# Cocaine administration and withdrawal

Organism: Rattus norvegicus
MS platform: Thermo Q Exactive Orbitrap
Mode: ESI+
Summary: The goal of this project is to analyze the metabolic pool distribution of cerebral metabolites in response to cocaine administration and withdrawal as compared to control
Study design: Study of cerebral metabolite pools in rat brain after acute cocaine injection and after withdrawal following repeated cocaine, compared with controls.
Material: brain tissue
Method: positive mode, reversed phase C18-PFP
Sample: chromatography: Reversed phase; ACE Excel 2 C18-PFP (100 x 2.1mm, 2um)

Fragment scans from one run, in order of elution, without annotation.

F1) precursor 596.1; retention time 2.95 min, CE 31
{"mzs": [181.2, 217.2, 245.0, 246.2, 319.2, 359.3, 416.2, 417.2, 446.0, 488.4, 500.2, 518.1, 526.5, 528.1, 530.4, 531.4, 534.3, 535.0, 543.1, 545.1, 546.3, 558.0, 558.8, 562.9, 564.0, 564.9, 566.8, 567.4, 568.6, 569.6, 572.0, 576.3, 577.1, 582.7, 586.9, 587.6], "intensities": [2, 8, 20, 2, 2, 3, 8, 2, 3, 7, 2, 4, 2, 4, 11, 2, 4, 28, 3, 2, 4, 5, 3, 13, 100, 4, 3, 2, 2, 3, 3, 3, 2, 32, 39, 10]}

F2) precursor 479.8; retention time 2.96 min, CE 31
{"mzs": [181.2, 217.2, 225.1, 245.1, 259.5, 268.2, 276.2, 282.0, 283.1, 314.8, 319.2, 323.8, 328.8, 332.0, 337.6, 338.2, 346.2, 347.3, 350.2, 359.1, 416.2, 417.2, 422.7, 426.8, 430.9, 432.9, 449.2, 450.3, 454.4, 455.1, 456.7, 458.8, 459.5, 461.1, 464.3, 469.1], "intensities": [1, 3, 1, 7, 6, 13, 2, 4, 1, 1, 2, 3, 4, 4, 20, 6, 71, 5, 1, 1, 9, 3, 2, 100, 2, 2, 4, 4, 11, 1, 2, 13, 5, 2, 3, 12]}

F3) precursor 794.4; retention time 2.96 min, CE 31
{"mzs": [416.2, 518.2, 528.2, 535.2, 543.1, 546.2, 563.2, 599.7, 656.3, 673.3, 674.4, 675.4, 691.2, 692.2, 707.0, 712.8, 732.1, 732.8, 742.5, 743.2, 744.6, 748.5, 749.6, 750.3, 753.3, 755.6, 756.3, 759.1, 763.8, 767.7, 768.5, 776.3, 777.1, 781.6, 782.5, 783.4], "intensities": [10, 8, 9, 10, 22, 10, 23, 17, 11, 16, 32, 10, 24, 9, 24, 67, 11, 9, 11, 10, 10, 42, 16, 18, 13, 33, 10, 8, 14, 18, 9, 9, 11, 13, 100, 18]}

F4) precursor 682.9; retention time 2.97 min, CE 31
{"mzs": [235.1, 236.2, 262.6, 263.2, 264.0, 334.2, 426.0, 437.3, 449.1, 450.1, 493.3, 549.8, 550.5, 559.3, 560.3, 562.5, 568.5, 569.2, 578.2, 579.1, 599.4, 605.5, 606.3, 608.2, 611.3, 612.7, 613.7, 617.3, 629.1, 641.9, 644.6, 648.3, 660.4, 669.6, 671.2, 673.5], "intensities": [63, 8, 5, 43, 5, 9, 5, 5, 16, 6, 12, 8, 10, 5, 5, 9, 100, 24, 12, 5, 7, 45, 17, 9, 32, 27, 5, 50, 6, 24, 6, 12, 27, 5, 6, 34]}

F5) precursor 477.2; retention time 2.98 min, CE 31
{"mzs": [199.1, 217.1, 245.1, 259.4, 268.3, 276.1, 282.0, 314.9, 319.3, 323.7, 329.0, 332.1, 337.5, 338.4, 346.1, 346.8, 350.3, 398.2, 416.0, 417.1, 423.2, 424.0, 425.1, 426.7, 447.0, 449.3, 450.9, 451.8, 454.0, 455.3, 457.9, 458.9, 461.9, 466.2, 467.1, 467.9], "intensities": [2, 4, 9, 7, 17, 2, 6, 2, 2, 8, 3, 4, 27, 9, 57, 23, 2, 2, 12, 2, 100, 10, 2, 3, 2, 5, 19, 2, 3, 13, 3, 3, 2, 10, 2, 2]}

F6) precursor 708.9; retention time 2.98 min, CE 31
{"mzs": [220.1, 237.1, 238.2, 269.3, 318.4, 336.3, 337.4, 364.3, 465.2, 477.2, 495.2, 496.4, 552.0, 578.4, 579.4, 594.3, 595.4, 609.2, 629.0, 637.2, 655.7, 659.2, 660.1, 660.9, 665.0, 669.7, 670.8, 675.6, 676.3, 679.4, 691.6, 692.8, 693.7, 694.9, 697.1, 698.2], "intensities": [11, 56, 9, 8, 6, 44, 6, 6, 15, 11, 100, 20, 6, 22, 9, 21, 12, 10, 6, 5, 20, 37, 8, 6, 69, 7, 23, 58, 20, 14, 5, 9, 14, 6, 49, 7]}

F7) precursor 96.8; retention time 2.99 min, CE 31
{"mzs": [55.1, 67.3, 68.1, 69.2, 79.0, 85.1, 97.1], "intensities": [44, 3, 11, 73, 100, 1, 11]}

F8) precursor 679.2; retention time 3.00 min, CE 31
{"mzs": [235.1, 236.3, 263.1, 264.1, 319.2, 334.2, 431.0, 449.1, 488.6, 543.0, 550.3, 558.0, 560.2, 564.0, 565.0, 578.2, 579.2, 594.9, 599.5, 600.6, 601.3, 604.8, 606.7, 609.3, 610.2, 613.7, 629.3, 634.3, 638.5, 644.6, 655.7, 657.0, 658.2, 666.0, 668.6, 669.7], "intensities": [55, 9, 36, 7, 4, 7, 8, 11, 5, 8, 4, 16, 4, 100, 6, 11, 5, 7, 4, 29, 22, 5, 23, 16, 4, 36, 5, 4, 22, 5, 21, 5, 7, 8, 27, 8]}

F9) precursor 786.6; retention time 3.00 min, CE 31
{"mzs": [319.2, 416.2, 518.3, 531.4, 545.4, 546.3, 563.2, 588.5, 593.3, 656.3, 666.8, 673.2, 674.3, 691.3, 692.2, 699.3, 700.0, 705.2, 720.7, 721.6, 728.5, 731.9, 737.7, 742.4, 745.3, 746.5, 748.2, 749.1, 751.6, 752.4, 755.7, 759.8, 761.2, 762.0, 774.6, 775.2], "intensities": [10, 16, 13, 17, 10, 17, 24, 8, 13, 13, 13, 16, 24, 22, 14, 14, 8, 79, 27, 9, 25, 14, 61, 30, 9, 10, 43, 8, 19, 9, 34, 9, 100, 53, 48, 32]}

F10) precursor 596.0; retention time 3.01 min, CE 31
{"mzs": [181.1, 217.2, 244.5, 245.2, 246.1, 359.2, 416.2, 430.4, 482.4, 488.3, 500.0, 518.2, 526.0, 527.1, 528.2, 530.4, 534.8, 545.2, 546.2, 555.0, 557.4, 558.3, 562.5, 563.2, 564.0, 565.0, 567.1, 568.0, 568.8, 570.1, 571.8, 577.9, 582.7, 583.5, 586.0, 586.8], "intensities": [4, 10, 3, 19, 2, 4, 7, 2, 2, 5, 2, 4, 2, 2, 5, 7, 22, 3, 5, 3, 5, 7, 7, 10, 100, 5, 2, 3, 26, 3, 3, 2, 35, 4, 10, 47]}

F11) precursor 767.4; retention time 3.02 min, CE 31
{"mzs": [512.0, 520.9, 521.6, 556.5, 561.5, 570.2, 570.9, 596.7, 597.7, 606.2, 644.7, 656.4, 663.5, 664.6, 669.9, 674.2, 675.0, 681.5, 682.3, 687.4, 699.0, 701.4, 707.7, 714.1, 719.0, 728.0, 728.9, 736.4, 737.2, 739.8, 745.3, 751.7, 752.4, 754.5, 755.6, 756.8], "intensities": [20, 27, 8, 13, 14, 20, 8, 7, 8, 8, 59, 9, 16, 15, 9, 19, 8, 25, 11, 23, 19, 46, 15, 8, 11, 20, 12, 40, 10, 9, 13, 14, 16, 13, 100, 59]}

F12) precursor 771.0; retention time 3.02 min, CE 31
{"mzs": [396.0, 414.3, 452.3, 453.0, 495.2, 513.2, 600.1, 608.4, 609.4, 649.6, 650.5, 655.2, 664.4, 684.1, 687.5, 693.4, 694.6, 698.9, 699.6, 707.3, 708.5, 716.2, 717.3, 720.4, 721.5, 724.4, 726.1, 726.8, 728.2, 729.4, 744.1, 746.0, 748.4, 749.4, 755.3, 758.9], "intensities": [5, 3, 6, 4, 4, 2, 9, 20, 7, 11, 3, 4, 8, 17, 4, 69, 8, 6, 4, 6, 4, 6, 49, 18, 5, 26, 82, 100, 3, 3, 3, 9, 4, 4, 3, 6]}

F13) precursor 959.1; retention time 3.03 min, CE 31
{"mzs": [605.4, 606.5, 644.7, 664.4, 681.4, 755.7, 763.4, 793.1, 793.8, 813.9, 830.3, 831.2, 836.7, 837.5, 853.4, 875.3, 877.4, 878.6, 887.6, 888.7, 889.6, 898.4, 899.1, 915.8, 920.2, 920.9, 924.8, 925.6, 931.4, 940.9, 942.0, 942.8, 943.5, 944.3, 945.2, 946.2], "intensities": [19, 25, 42, 21, 39, 19, 30, 27, 18, 21, 32, 27, 34, 28, 27, 27, 32, 28, 34, 46, 26, 42, 45, 23, 100, 26, 40, 24, 45, 28, 43, 32, 21, 35, 32, 28]}

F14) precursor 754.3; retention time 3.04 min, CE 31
{"mzs": [278.1, 315.3, 377.3, 450.1, 460.4, 461.2, 478.2, 535.6, 542.1, 549.3, 559.2, 560.3, 577.3, 578.4, 596.2, 601.8, 630.2, 631.2, 632.4, 648.1, 651.3, 670.1, 671.0, 699.6, 700.4, 703.8, 704.6, 706.3, 708.1, 709.0, 727.6, 738.3, 739.1, 741.1, 743.0, 745.2], "intensities": [9, 6, 10, 6, 8, 6, 13, 7, 9, 8, 100, 16, 13, 9, 14, 10, 11, 8, 5, 13, 6, 41, 7, 19, 6, 17, 83, 6, 55, 10, 6, 14, 21, 16, 6, 19]}

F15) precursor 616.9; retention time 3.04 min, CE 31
{"mzs": [197.2, 267.1, 281.7, 284.1, 296.0, 304.8, 305.9, 319.3, 325.2, 354.3, 394.3, 395.4, 396.4, 412.3, 413.3, 452.7, 453.4, 511.4, 543.0, 558.5, 559.6, 565.4, 569.2, 570.8, 582.4, 587.1, 588.0, 589.8, 590.5, 591.6, 593.9, 594.8, 598.7, 604.7, 608.4, 609.4], "intensities": [2, 2, 2, 2, 3, 100, 2, 3, 1, 2, 3, 8, 2, 5, 1, 1, 3, 4, 1, 2, 1, 1, 7, 1, 2, 5, 2, 2, 2, 14, 8, 1, 1, 2, 63, 8]}

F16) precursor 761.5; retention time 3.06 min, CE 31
{"mzs": [278.2, 315.2, 377.3, 450.3, 460.3, 461.2, 478.1, 479.2, 542.3, 559.1, 560.3, 563.4, 568.7, 577.2, 578.3, 605.6, 611.3, 613.3, 630.4, 648.3, 660.3, 679.5, 706.8, 707.5, 710.6, 711.4, 712.6, 717.2, 718.0, 732.0, 736.1, 745.7, 746.6, 747.8, 748.7, 750.1], "intensities": [5, 11, 8, 5, 6, 5, 14, 5, 6, 25, 20, 4, 65, 19, 5, 14, 5, 4, 15, 8, 10, 30, 16, 7, 8, 100, 7, 47, 18, 5, 6, 13, 4, 13, 20, 5]}

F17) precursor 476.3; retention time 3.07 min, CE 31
{"mzs": [459.2], "intensities": [100]}

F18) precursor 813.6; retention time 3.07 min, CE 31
{"mzs": [389.9, 390.7, 495.3, 537.5, 599.8, 600.5, 649.7, 655.6, 663.8, 684.0, 687.6, 693.2, 694.0, 699.1, 699.9, 717.2, 720.0, 721.2, 725.7, 726.5, 727.8, 749.8, 758.8, 766.2, 766.8, 778.5, 779.5, 780.5, 783.2, 786.4, 787.3, 788.7, 791.0, 792.1, 793.5, 798.3], "intensities": [4, 2, 3, 6, 3, 3, 10, 2, 3, 5, 4, 41, 25, 7, 2, 34, 5, 4, 2, 100, 6, 2, 4, 8, 9, 17, 7, 4, 3, 6, 3, 3, 43, 21, 2, 6]}

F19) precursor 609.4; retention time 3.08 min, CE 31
{"mzs": [173.2, 201.2, 278.0, 377.2, 426.8, 430.2, 437.7, 446.8, 478.2, 495.6, 523.3, 532.4, 538.4, 549.9, 559.2, 560.1, 562.0, 563.1, 565.8, 566.5, 568.7, 570.6, 577.3, 578.2, 583.1, 589.3, 590.3, 591.2, 592.1, 593.2, 595.0, 595.9, 596.8, 598.5, 599.4, 600.3], "intensities": [3, 9, 4, 4, 9, 4, 3, 3, 12, 8, 3, 4, 18, 8, 15, 9, 4, 4, 12, 4, 100, 19, 25, 5, 3, 3, 6, 3, 3, 3, 26, 7, 3, 8, 50, 11]}

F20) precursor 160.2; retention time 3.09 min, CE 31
{"mzs": [114.2], "intensities": [100]}

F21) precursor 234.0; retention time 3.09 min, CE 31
{"mzs": [217.1], "intensities": [100]}

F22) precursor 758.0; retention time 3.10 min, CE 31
{"mzs": [250.2, 315.2, 377.2, 450.2, 460.1, 461.2, 478.3, 542.2, 558.2, 559.2, 560.2, 564.0, 564.9, 577.2, 578.3, 600.9, 606.4, 630.4, 631.4, 638.5, 648.4, 655.7, 674.7, 675.5, 703.4, 706.8, 707.6, 708.4, 711.4, 712.6, 713.2, 732.3, 742.1, 744.2, 745.1, 746.4], "intensities": [7, 8, 10, 9, 12, 6, 21, 12, 7, 34, 23, 82, 9, 30, 9, 22, 17, 13, 8, 6, 10, 19, 43, 15, 30, 8, 100, 36, 8, 43, 23, 10, 12, 27, 7, 11]}

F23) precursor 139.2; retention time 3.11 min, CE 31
{"mzs": [69.1, 81.1, 83.1, 84.2, 93.2, 94.0, 95.2, 97.1, 107.1, 110.1, 111.1, 112.1, 121.1, 122.2, 139.1], "intensities": [1, 7, 10, 1, 1, 2, 9, 3, 7, 11, 54, 5, 100, 2, 60]}

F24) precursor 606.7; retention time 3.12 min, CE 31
{"mzs": [173.2, 201.1, 278.1, 377.3, 423.3, 430.4, 446.6, 449.2, 478.2, 479.3, 492.1, 506.3, 532.3, 534.9, 542.8, 558.2, 559.2, 560.2, 562.7, 563.9, 564.6, 565.2, 567.1, 568.5, 577.2, 578.2, 579.2, 582.6, 583.6, 586.9, 587.6, 589.3, 591.0, 591.8, 594.9, 595.8], "intensities": [4, 9, 4, 4, 6, 6, 4, 4, 14, 4, 9, 6, 12, 23, 4, 9, 19, 9, 18, 100, 31, 4, 11, 5, 35, 9, 4, 6, 5, 6, 8, 5, 6, 28, 37, 60]}

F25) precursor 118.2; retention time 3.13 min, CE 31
{"mzs": [72.1], "intensities": [100]}

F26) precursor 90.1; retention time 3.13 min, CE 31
{"mzs": [57.1, 58.0, 59.3, 60.4, 61.0, 61.9, 72.1, 73.2, 90.0], "intensities": [3, 3, 3, 3, 5, 90, 100, 2, 4]}

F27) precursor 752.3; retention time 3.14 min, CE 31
{"mzs": [315.2, 377.2, 450.1, 461.2, 478.1, 479.1, 542.1, 556.3, 559.1, 560.1, 577.2, 593.0, 598.9, 613.2, 630.2, 648.0, 648.6, 667.1, 697.6, 702.1, 705.0, 705.8, 708.6, 713.5, 722.8, 723.8, 729.0, 731.7, 733.1, 735.2, 736.1, 736.8, 739.2, 740.2, 741.5, 742.3], "intensities": [10, 14, 6, 6, 24, 6, 8, 49, 27, 17, 19, 11, 14, 5, 10, 13, 8, 24, 8, 100, 48, 11, 5, 5, 5, 8, 9, 5, 7, 7, 18, 9, 14, 6, 13, 25]}

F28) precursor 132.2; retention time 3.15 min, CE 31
{"mzs": [86.1], "intensities": [100]}

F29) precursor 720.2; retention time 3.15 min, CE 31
{"mzs": [278.1, 315.3, 377.2, 450.2, 461.1, 478.2, 479.3, 513.5, 514.3, 550.5, 559.2, 560.3, 561.3, 577.2, 578.2, 605.1, 606.0, 613.1, 624.3, 625.9, 630.4, 631.4, 648.4, 656.3, 662.3, 665.3, 666.1, 669.6, 670.2, 699.5, 700.4, 704.3, 705.3, 706.6, 707.4, 708.5], "intensities": [14, 15, 22, 17, 20, 44, 12, 75, 24, 28, 61, 35, 11, 64, 13, 14, 20, 13, 49, 12, 24, 14, 23, 12, 68, 12, 22, 86, 100, 27, 11, 32, 71, 20, 11, 27]}

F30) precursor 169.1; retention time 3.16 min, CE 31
{"mzs": [107.2, 123.1, 137.0, 141.2, 150.2, 151.1], "intensities": [1, 3, 3, 4, 73, 100]}

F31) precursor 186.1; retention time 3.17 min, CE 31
{"mzs": [97.2, 98.1, 110.1, 111.1, 112.3, 113.2, 121.1, 123.1, 125.0, 126.0, 128.2, 129.2, 130.2, 138.4, 139.2, 140.1, 141.1, 142.1, 143.1, 144.2, 145.2, 149.1, 150.1, 151.1, 153.1, 154.0, 155.0, 156.2, 157.1, 158.2, 159.2, 167.1, 168.3, 169.1, 170.1, 186.3], "intensities": [2, 2, 100, 11, 2, 2, 3, 31, 6, 14, 2, 3, 8, 4, 14, 17, 11, 5, 9, 3, 2, 8, 5, 13, 7, 8, 3, 4, 22, 9, 4, 98, 58, 95, 12, 4]}

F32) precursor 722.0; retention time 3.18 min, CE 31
{"mzs": [507.0, 511.8, 512.6, 521.0, 522.1, 547.6, 556.5, 561.6, 562.4, 563.3, 568.7, 570.5, 571.5, 596.9, 597.6, 599.5, 605.7, 606.6, 611.3, 612.7, 617.4, 637.7, 642.0, 660.5, 663.5, 664.5, 678.7, 679.6, 680.7, 682.6, 688.4, 698.9, 705.6, 706.5, 711.2, 711.9], "intensities": [10, 13, 9, 56, 7, 11, 30, 28, 13, 8, 33, 100, 11, 20, 8, 7, 53, 20, 22, 11, 30, 13, 27, 33, 29, 12, 13, 94, 6, 8, 8, 7, 18, 10, 31, 31]}

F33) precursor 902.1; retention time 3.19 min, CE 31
{"mzs": [520.7, 568.5, 570.3, 605.5, 663.6, 664.3, 717.5, 739.4, 754.6, 763.4, 764.4, 775.7, 792.9, 798.6, 799.3, 804.5, 813.6, 816.6, 822.6, 829.7, 830.5, 842.9, 843.8, 852.3, 853.3, 855.5, 863.4, 867.2, 867.9, 873.2, 877.5, 878.5, 879.3, 886.8, 888.2, 889.0], "intensities": [4, 4, 4, 9, 4, 4, 9, 5, 10, 10, 4, 4, 4, 7, 4, 5, 7, 10, 14, 5, 4, 6, 11, 100, 27, 6, 6, 5, 5, 8, 9, 9, 4, 5, 4, 6]}

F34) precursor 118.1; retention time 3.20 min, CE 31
{"mzs": [72.1], "intensities": [100]}

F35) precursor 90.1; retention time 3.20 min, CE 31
{"mzs": [57.2, 58.2, 60.1, 61.0, 62.0, 72.1, 73.1, 77.1, 90.1], "intensities": [5, 2, 4, 18, 79, 100, 5, 1, 12]}

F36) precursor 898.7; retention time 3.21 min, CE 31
{"mzs": [521.0, 563.5, 570.4, 601.7, 663.6, 712.7, 728.8, 733.1, 749.8, 755.9, 763.5, 768.2, 776.6, 782.3, 785.0, 788.0, 793.8, 812.0, 814.0, 817.5, 818.3, 823.1, 831.8, 836.2, 845.3, 846.2, 851.1, 859.6, 860.4, 863.9, 864.6, 877.3, 878.3, 879.3, 885.5, 886.7], "intensities": [9, 6, 4, 4, 5, 6, 4, 4, 7, 5, 7, 5, 5, 5, 5, 4, 6, 7, 4, 11, 4, 4, 4, 13, 100, 28, 7, 4, 4, 4, 5, 6, 15, 6, 7, 4]}

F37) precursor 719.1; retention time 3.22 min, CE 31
{"mzs": [377.4, 506.8, 512.3, 521.0, 547.7, 552.8, 556.5, 557.5, 561.0, 561.6, 562.5, 564.0, 570.2, 571.0, 596.0, 597.1, 598.0, 600.9, 605.8, 606.6, 609.3, 613.7, 634.0, 634.8, 638.5, 655.5, 656.3, 663.2, 664.1, 674.8, 679.3, 701.1, 703.3, 706.1, 707.0, 708.0], "intensities": [5, 7, 7, 52, 9, 4, 27, 7, 5, 25, 12, 23, 44, 26, 5, 15, 5, 18, 13, 36, 14, 30, 8, 5, 26, 22, 9, 12, 13, 100, 14, 7, 4, 5, 43, 18]}

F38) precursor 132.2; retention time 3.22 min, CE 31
{"mzs": [86.1], "intensities": [100]}

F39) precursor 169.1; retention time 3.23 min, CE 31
{"mzs": [107.1, 123.1, 137.0, 141.1, 150.1, 151.1, 152.1], "intensities": [1, 3, 3, 4, 67, 100, 1]}

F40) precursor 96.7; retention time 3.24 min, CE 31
{"mzs": [55.1, 67.2, 68.3, 69.2, 79.2, 96.4], "intensities": [41, 6, 8, 70, 100, 1]}
